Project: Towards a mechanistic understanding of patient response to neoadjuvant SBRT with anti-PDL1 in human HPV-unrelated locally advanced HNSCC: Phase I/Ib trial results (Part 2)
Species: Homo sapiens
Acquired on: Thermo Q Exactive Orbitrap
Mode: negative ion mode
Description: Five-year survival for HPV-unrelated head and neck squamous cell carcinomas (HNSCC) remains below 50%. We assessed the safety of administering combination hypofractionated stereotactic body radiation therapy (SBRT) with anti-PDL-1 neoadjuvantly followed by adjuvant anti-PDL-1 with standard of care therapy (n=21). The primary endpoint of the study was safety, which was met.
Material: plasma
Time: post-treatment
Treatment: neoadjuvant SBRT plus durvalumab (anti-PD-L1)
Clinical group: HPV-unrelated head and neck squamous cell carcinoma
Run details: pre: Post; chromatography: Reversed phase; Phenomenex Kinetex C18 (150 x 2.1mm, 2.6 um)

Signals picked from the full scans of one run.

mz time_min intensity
282.916 1.49 4.9e3
182.027 1.50 1.7e4
269.060 1.50 1.2e4
259.816 1.50 9.6e3
154.946 1.50 9.5e3
160.841 1.50 6.3e3
159.981 1.50 6.1e3
107.925 1.50 5.9e3
116.948 1.50 5.7e3
144.019 1.51 5.4e3
96.976 1.52 4.7e3
93.033 1.53 3.2e4
346.993 1.53 8.9e3
235.973 1.53 6.2e3
105.029 1.53 5.6e3
199.804 1.54 3.4e4
257.819 1.54 2.0e4
163.839 1.54 1.2e4
165.836 1.54 9.8e3
185.154 1.54 8.2e3
348.998 1.54 7.7e3
220.960 1.54 7.4e3
283.264 1.55 1.2e4
131.035 1.55 1.1e4
107.049 1.55 7.1e3
259.007 1.55 6.5e3
154.025 1.55 6.3e3
189.966 1.55 5.0e3
260.023 1.55 6.0e4
199.170 1.55 9.3e3
219.027 1.55 8.4e3
216.853 1.55 7.0e3
195.810 1.56 5.2e4
348.001 1.56 2.8e4
152.042 1.56 1.9e4
232.972 1.56 1.0e4
311.071 1.56 9.1e3
213.112 1.56 8.2e3
120.953 1.56 6.6e3
162.838 1.56 6.5e3
